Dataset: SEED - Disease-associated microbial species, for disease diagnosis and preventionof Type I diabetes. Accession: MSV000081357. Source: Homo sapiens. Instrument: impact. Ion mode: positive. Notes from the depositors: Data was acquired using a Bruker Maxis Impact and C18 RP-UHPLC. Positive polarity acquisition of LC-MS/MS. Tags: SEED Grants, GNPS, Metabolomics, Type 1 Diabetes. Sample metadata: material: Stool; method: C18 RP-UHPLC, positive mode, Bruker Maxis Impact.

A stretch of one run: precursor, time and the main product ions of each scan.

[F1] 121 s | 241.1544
| m/z | rel. int. |
|---|---|
| 102.091 | 120 |
| 105.033 | 147 |
| 108.067 | 69 |
| 123.116 | 31 |
| 160.111 | 56 |
| 177.138 | 999 |
| 178.141 | 105 |
| 199.029 | 63 |
| 205.134 | 111 |
| 217.037 | 83 |
| 223.143 | 138 |
| 235.047 | 37 |

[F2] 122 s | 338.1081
| m/z | rel. int. |
|---|---|
| 105.030 | 135 |
| 153.052 | 169 |
| 179.000 | 164 |
| 197.014 | 269 |
| 199.027 | 190 |
| 203.058 | 119 |
| 215.023 | 364 |
| 217.037 | 151 |
| 221.075 | 183 |
| 233.031 | 117 |
| 233.075 | 174 |
| 235.049 | 405 |
| 245.068 | 166 |
| 271.087 | 120 |
| 276.908 | 119 |
| 294.917 | 467 |
| 295.922 | 132 |
| 308.908 | 215 |
| 312.928 | 832 |
| 318.189 | 149 |
| 331.214 | 145 |
| 338.110 | 999 |

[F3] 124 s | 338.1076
| m/z | rel. int. |
|---|---|
| 105.030 | 111 |
| 137.060 | 424 |
| 197.012 | 170 |
| 203.058 | 117 |
| 215.023 | 344 |
| 217.038 | 209 |
| 218.040 | 121 |
| 221.069 | 245 |
| 233.072 | 150 |
| 235.051 | 291 |
| 261.034 | 180 |
| 276.906 | 221 |
| 285.065 | 151 |
| 290.898 | 140 |
| 294.919 | 702 |
| 295.923 | 120 |
| 296.915 | 133 |
| 312.929 | 517 |
| 313.932 | 111 |
| 314.928 | 166 |
| 317.936 | 111 |
| 338.109 | 999 |

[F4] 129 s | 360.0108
| m/z | rel. int. |
|---|---|
| 105.033 | 729 |
| 137.060 | 65 |
| 163.075 | 999 |
| 181.019 | 51 |
| 181.048 | 102 |
| 185.048 | 59 |
| 185.082 | 59 |
| 199.028 | 58 |
| 203.057 | 69 |
| 215.026 | 53 |
| 217.039 | 165 |
| 221.073 | 100 |
| 235.046 | 160 |
| 249.036 | 46 |
| 267.044 | 53 |
| 338.912 | 46 |

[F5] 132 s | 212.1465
| m/z | rel. int. |
|---|---|
| 81.044 | 114 |
| 82.052 | 212 |
| 95.060 | 139 |
| 96.066 | 39 |
| 105.033 | 100 |
| 109.076 | 48 |
| 122.083 | 35 |
| 123.091 | 44 |
| 137.107 | 32 |
| 149.059 | 59 |
| 151.122 | 30 |
| 165.138 | 639 |
| 166.142 | 94 |
| 193.133 | 999 |
| 194.137 | 177 |
| 195.148 | 46 |

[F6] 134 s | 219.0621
| m/z | rel. int. |
|---|---|
| 77.038 | 79 |
| 81.069 | 64 |
| 95.048 | 129 |
| 98.974 | 71 |
| 105.033 | 326 |
| 106.037 | 84 |
| 110.976 | 60 |
| 123.115 | 67 |
| 131.002 | 45 |
| 145.022 | 51 |
| 147.093 | 96 |
| 149.060 | 49 |
| 154.028 | 70 |
| 155.005 | 46 |
| 155.037 | 44 |
| 159.058 | 45 |
| 160.991 | 102 |
| 161.106 | 47 |
| 173.071 | 63 |
| 174.986 | 67 |
| 179.001 | 187 |
| 197.011 | 348 |
| 201.065 | 999 |
| 202.071 | 71 |
| 204.091 | 77 |
| 207.047 | 45 |
| 215.022 | 400 |
| 217.098 | 110 |

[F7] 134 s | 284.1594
| m/z | rel. int. |
|---|---|
| 108.066 | 54 |
| 114.065 | 799 |
| 137.060 | 129 |
| 138.076 | 81 |
| 151.086 | 64 |
| 153.056 | 76 |
| 177.138 | 453 |
| 178.141 | 97 |
| 185.079 | 67 |
| 191.153 | 92 |
| 199.027 | 98 |
| 205.133 | 62 |
| 207.147 | 58 |
| 217.036 | 81 |
| 217.074 | 58 |
| 219.148 | 454 |
| 220.150 | 96 |
| 221.163 | 154 |
| 231.147 | 79 |
| 234.951 | 53 |
| 237.160 | 235 |
| 244.936 | 52 |
| 249.160 | 999 |
| 250.164 | 198 |
| 265.145 | 85 |
| 267.169 | 394 |
| 268.176 | 60 |
| 284.156 | 69 |

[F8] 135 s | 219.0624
| m/z | rel. int. |
|---|---|
| 77.038 | 59 |
| 102.091 | 65 |
| 102.969 | 39 |
| 105.035 | 312 |
| 105.066 | 54 |
| 106.036 | 48 |
| 123.117 | 43 |
| 131.002 | 47 |
| 137.057 | 70 |
| 145.073 | 39 |
| 146.993 | 46 |
| 149.060 | 65 |
| 168.026 | 40 |
| 171.033 | 50 |
| 173.069 | 95 |
| 179.002 | 186 |
| 185.072 | 66 |
| 197.010 | 267 |
| 198.016 | 54 |
| 198.934 | 71 |
| 198.994 | 49 |
| 201.066 | 999 |
| 202.070 | 104 |
| 203.073 | 50 |
| 204.089 | 71 |
| 215.023 | 530 |
| 216.938 | 56 |
| 217.096 | 91 |

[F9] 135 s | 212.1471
| m/z | rel. int. |
|---|---|
| 81.044 | 113 |
| 82.052 | 225 |
| 95.060 | 177 |
| 96.066 | 32 |
| 105.034 | 116 |
| 109.075 | 60 |
| 121.076 | 30 |
| 122.083 | 33 |
| 123.091 | 30 |
| 149.059 | 60 |
| 165.138 | 619 |
| 166.142 | 86 |
| 193.133 | 999 |
| 194.137 | 167 |
| 195.150 | 35 |

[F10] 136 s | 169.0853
| m/z | rel. int. |
|---|---|
| 78.999 | 57 |
| 79.055 | 61 |
| 84.959 | 999 |
| 91.054 | 107 |
| 93.022 | 67 |
| 95.086 | 122 |
| 97.006 | 81 |
| 102.971 | 82 |
| 105.046 | 82 |
| 111.009 | 108 |
| 120.980 | 104 |
| 141.053 | 92 |
| 142.987 | 69 |
| 149.060 | 176 |
| 151.074 | 55 |

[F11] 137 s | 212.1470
| m/z | rel. int. |
|---|---|
| 81.045 | 98 |
| 82.052 | 215 |
| 95.060 | 140 |
| 96.066 | 36 |
| 105.033 | 121 |
| 109.075 | 44 |
| 122.083 | 47 |
| 123.090 | 33 |
| 149.059 | 82 |
| 165.138 | 626 |
| 166.142 | 75 |
| 193.133 | 999 |
| 194.136 | 157 |
| 195.147 | 53 |

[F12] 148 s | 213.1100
| m/z | rel. int. |
|---|---|
| 77.037 | 85 |
| 84.960 | 156 |
| 91.053 | 53 |
| 95.049 | 82 |
| 102.971 | 67 |
| 103.052 | 38 |
| 105.033 | 999 |
| 107.047 | 88 |
| 115.054 | 34 |
| 117.069 | 37 |
| 124.049 | 31 |
| 133.980 | 44 |
| 135.080 | 53 |
| 142.984 | 67 |
| 149.060 | 321 |
| 151.122 | 69 |
| 153.019 | 40 |
| 153.059 | 39 |
| 165.138 | 53 |
| 167.071 | 187 |
| 168.080 | 170 |
| 174.987 | 67 |
| 193.131 | 46 |
| 197.012 | 82 |

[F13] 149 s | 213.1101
| m/z | rel. int. |
|---|---|
| 77.038 | 77 |
| 79.054 | 42 |
| 84.960 | 140 |
| 95.048 | 102 |
| 96.068 | 52 |
| 102.968 | 54 |
| 105.012 | 48 |
| 105.034 | 999 |
| 106.041 | 70 |
| 107.049 | 103 |
| 108.066 | 49 |
| 130.066 | 47 |
| 133.977 | 111 |
| 142.984 | 56 |
| 143.993 | 43 |
| 149.058 | 380 |
| 150.062 | 57 |
| 151.120 | 41 |
| 154.064 | 46 |
| 156.974 | 60 |
| 165.139 | 92 |
| 167.072 | 232 |
| 168.078 | 120 |
| 168.973 | 56 |
| 169.084 | 43 |
| 174.986 | 65 |
| 181.056 | 41 |
| 193.132 | 135 |

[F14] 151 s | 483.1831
| m/z | rel. int. |
|---|---|
| 155.080 | 34 |
| 185.079 | 21 |
| 251.126 | 74 |
| 252.128 | 35 |
| 267.119 | 55 |
| 277.106 | 18 |
| 317.087 | 40 |
| 351.140 | 36 |
| 367.104 | 23 |
| 481.169 | 521 |
| 483.183 | 999 |

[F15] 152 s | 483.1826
| m/z | rel. int. |
|---|---|
| 155.081 | 24 |
| 185.083 | 23 |
| 241.143 | 20 |
| 251.125 | 86 |
| 252.127 | 22 |
| 265.105 | 29 |
| 267.161 | 22 |
| 283.146 | 30 |
| 301.076 | 26 |
| 317.085 | 53 |
| 349.126 | 27 |
| 351.142 | 28 |
| 481.167 | 647 |
| 483.184 | 999 |

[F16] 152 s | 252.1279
| m/z | rel. int. |
|---|---|
| 98.974 | 137 |
| 102.091 | 131 |
| 107.050 | 133 |
| 108.069 | 119 |
| 110.975 | 197 |
| 116.106 | 183 |
| 121.076 | 103 |
| 123.117 | 108 |
| 128.986 | 103 |
| 136.074 | 85 |
| 146.996 | 84 |
| 158.996 | 110 |
| 163.075 | 92 |
| 174.981 | 83 |
| 191.156 | 477 |
| 201.008 | 90 |
| 205.040 | 82 |
| 216.941 | 135 |
| 219.020 | 86 |
| 219.149 | 754 |
| 221.051 | 87 |
| 234.149 | 106 |
| 234.951 | 999 |
| 235.952 | 82 |
| 237.028 | 163 |
| 237.160 | 456 |
| 239.059 | 130 |
| 241.072 | 99 |

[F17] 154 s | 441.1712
| m/z | rel. int. |
|---|---|
| 113.033 | 26 |
| 124.038 | 15 |
| 149.061 | 16 |
| 167.068 | 15 |
| 185.041 | 31 |
| 201.043 | 22 |
| 202.043 | 20 |
| 204.043 | 27 |
| 204.075 | 47 |
| 215.021 | 22 |
| 217.067 | 18 |
| 229.077 | 19 |
| 233.078 | 136 |
| 239.079 | 27 |
| 241.137 | 31 |
| 243.051 | 31 |
| 251.125 | 28 |
| 252.126 | 17 |
| 261.061 | 36 |
| 266.029 | 40 |
| 271.157 | 34 |
| 277.105 | 20 |
| 279.112 | 19 |
| 287.115 | 15 |
| 299.105 | 18 |
| 423.220 | 17 |
| 439.221 | 28 |
| 441.172 | 999 |

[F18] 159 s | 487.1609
| m/z | rel. int. |
|---|---|
| 209.078 | 394 |
| 210.083 | 46 |
| 241.142 | 48 |
| 301.072 | 999 |
| 302.075 | 159 |
| 303.072 | 39 |

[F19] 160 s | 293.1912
| m/z | rel. int. |
|---|---|
| 79.054 | 60 |
| 81.070 | 155 |
| 84.080 | 132 |
| 95.084 | 46 |
| 99.044 | 81 |
| 101.023 | 96 |
| 102.091 | 733 |
| 123.116 | 409 |
| 124.118 | 53 |
| 128.106 | 100 |
| 139.038 | 43 |
| 145.049 | 755 |
| 179.000 | 61 |
| 179.068 | 36 |
| 193.139 | 93 |
| 197.011 | 56 |
| 199.063 | 38 |
| 202.106 | 999 |
| 203.109 | 89 |
| 215.023 | 141 |
| 217.075 | 56 |
| 228.123 | 60 |
| 243.056 | 42 |
| 259.108 | 44 |
| 261.062 | 37 |
| 275.101 | 33 |
| 275.137 | 91 |
| 291.132 | 39 |

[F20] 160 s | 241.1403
| m/z | rel. int. |
|---|---|
| 74.931 | 76 |
| 79.053 | 76 |
| 98.975 | 107 |
| 105.033 | 323 |
| 107.083 | 78 |
| 110.975 | 451 |
| 119.082 | 72 |
| 126.055 | 430 |
| 128.985 | 326 |
| 135.078 | 97 |
| 145.014 | 75 |
| 146.951 | 95 |
| 146.997 | 271 |
| 149.095 | 143 |
| 153.022 | 84 |
| 163.077 | 76 |
| 165.009 | 110 |
| 166.959 | 71 |
| 171.035 | 104 |
| 181.050 | 123 |
| 189.042 | 96 |
| 197.049 | 84 |
| 199.064 | 196 |
| 201.007 | 76 |
| 215.058 | 74 |
| 217.073 | 444 |
| 225.045 | 101 |
| 241.140 | 999 |

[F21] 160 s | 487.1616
| m/z | rel. int. |
|---|---|
| 209.079 | 361 |
| 210.081 | 46 |
| 241.141 | 37 |
| 261.064 | 45 |
| 267.119 | 60 |
| 301.072 | 999 |
| 302.075 | 159 |
| 303.071 | 43 |

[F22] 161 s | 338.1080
| m/z | rel. int. |
|---|---|
| 98.974 | 261 |
| 114.065 | 345 |
| 121.063 | 347 |
| 134.058 | 212 |
| 139.048 | 217 |
| 150.058 | 247 |
| 167.071 | 519 |
| 176.108 | 256 |
| 178.132 | 219 |
| 199.066 | 245 |
| 207.060 | 300 |
| 209.069 | 266 |
| 215.022 | 277 |
| 217.076 | 438 |
| 219.052 | 205 |
| 225.043 | 335 |
| 233.069 | 245 |
| 243.054 | 408 |
| 261.064 | 626 |
| 294.921 | 342 |
| 295.918 | 235 |
| 313.097 | 226 |
| 320.163 | 489 |
| 321.182 | 298 |
| 323.198 | 221 |
| 336.176 | 535 |
| 336.220 | 279 |
| 338.109 | 999 |

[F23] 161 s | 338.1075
| m/z | rel. int. |
|---|---|
| 105.031 | 208 |
| 107.087 | 199 |
| 119.084 | 177 |
| 122.058 | 182 |
| 123.080 | 337 |
| 125.065 | 182 |
| 132.082 | 165 |
| 139.047 | 278 |
| 139.079 | 187 |
| 146.098 | 179 |
| 149.060 | 196 |
| 167.071 | 205 |
| 197.009 | 321 |
| 199.065 | 224 |
| 207.072 | 167 |
| 215.023 | 170 |
| 217.076 | 364 |
| 233.077 | 165 |
| 243.055 | 212 |
| 245.069 | 168 |
| 261.064 | 409 |
| 276.906 | 205 |
| 294.917 | 576 |
| 312.930 | 208 |
| 319.167 | 224 |
| 320.159 | 177 |
| 336.179 | 465 |
| 338.108 | 999 |

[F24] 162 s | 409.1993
| m/z | rel. int. |
|---|---|
| 347.167 | 51 |
| 391.194 | 788 |
| 392.196 | 141 |
| 393.199 | 36 |
| 407.187 | 403 |
| 409.193 | 999 |

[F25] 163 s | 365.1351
| m/z | rel. int. |
|---|---|
| 95.051 | 106 |
| 98.975 | 71 |
| 107.050 | 58 |
| 137.060 | 84 |
| 137.096 | 92 |
| 147.082 | 86 |
| 149.060 | 87 |
| 149.098 | 61 |
| 151.076 | 86 |
| 160.094 | 57 |
| 167.070 | 59 |
| 189.062 | 59 |
| 191.106 | 65 |
| 194.080 | 57 |
| 195.098 | 62 |
| 207.110 | 57 |
| 211.075 | 110 |
| 215.023 | 117 |
| 215.061 | 69 |
| 217.070 | 101 |
| 219.027 | 57 |
| 224.059 | 58 |
| 233.075 | 89 |
| 333.145 | 136 |
| 347.164 | 284 |
| 348.181 | 59 |
| 363.157 | 151 |
| 365.135 | 999 |

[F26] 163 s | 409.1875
| m/z | rel. int. |
|---|---|
| 233.074 | 19 |
| 341.129 | 20 |
| 347.167 | 50 |
| 391.193 | 566 |
| 392.195 | 126 |
| 393.196 | 23 |
| 407.188 | 360 |
| 409.188 | 999 |

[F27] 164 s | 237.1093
| m/z | rel. int. |
|---|---|
| 98.975 | 157 |
| 105.033 | 350 |
| 107.083 | 64 |
| 116.985 | 113 |
| 121.074 | 63 |
| 121.100 | 74 |
| 125.095 | 63 |
| 128.986 | 69 |
| 132.042 | 64 |
| 134.995 | 78 |
| 137.064 | 98 |
| 137.096 | 86 |
| 143.003 | 61 |
| 144.083 | 54 |
| 146.102 | 57 |
| 155.082 | 61 |
| 163.074 | 107 |
| 174.986 | 63 |
| 175.027 | 56 |
| 188.973 | 63 |
| 189.044 | 107 |
| 197.048 | 64 |
| 198.928 | 95 |
| 216.937 | 131 |
| 219.148 | 61 |
| 231.057 | 65 |
| 234.951 | 999 |
| 237.107 | 73 |

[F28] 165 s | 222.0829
| m/z | rel. int. |
|---|---|
| 95.061 | 72 |
| 96.068 | 193 |
| 98.975 | 66 |
| 108.044 | 33 |
| 109.076 | 133 |
| 110.082 | 41 |
| 134.098 | 38 |
| 136.098 | 45 |
| 174.984 | 67 |
| 176.979 | 33 |
| 179.153 | 258 |
| 204.137 | 59 |
| 207.148 | 999 |

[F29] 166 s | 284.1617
| m/z | rel. int. |
|---|---|
| 105.032 | 46 |
| 109.065 | 40 |
| 114.063 | 37 |
| 144.065 | 131 |
| 149.068 | 37 |
| 154.047 | 40 |
| 160.111 | 47 |
| 172.060 | 208 |
| 177.138 | 999 |
| 178.140 | 101 |
| 191.153 | 249 |
| 203.055 | 40 |
| 205.132 | 196 |
| 215.020 | 51 |
| 219.149 | 196 |
| 220.153 | 38 |
| 223.143 | 234 |
| 224.148 | 79 |
| 233.067 | 70 |
| 235.143 | 63 |
| 237.159 | 170 |
| 247.144 | 783 |
| 248.146 | 115 |
| 265.101 | 38 |
| 265.143 | 874 |
| 266.148 | 166 |
| 267.157 | 37 |
| 282.137 | 95 |

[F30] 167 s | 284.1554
| m/z | rel. int. |
|---|---|
| 84.958 | 49 |
| 95.060 | 37 |
| 99.043 | 49 |
| 107.050 | 48 |
| 114.065 | 51 |
| 128.068 | 42 |
| 136.076 | 43 |
| 144.065 | 126 |
| 153.054 | 49 |
| 154.052 | 38 |
| 167.067 | 47 |
| 170.081 | 43 |
| 172.060 | 200 |
| 177.137 | 153 |
| 191.154 | 99 |
| 197.046 | 48 |
| 215.060 | 84 |
| 219.148 | 85 |
| 233.067 | 125 |
| 236.164 | 40 |
| 247.143 | 139 |
| 249.158 | 38 |
| 253.152 | 39 |
| 265.140 | 999 |
| 265.183 | 42 |
| 266.143 | 180 |
| 282.136 | 74 |
| 284.155 | 413 |
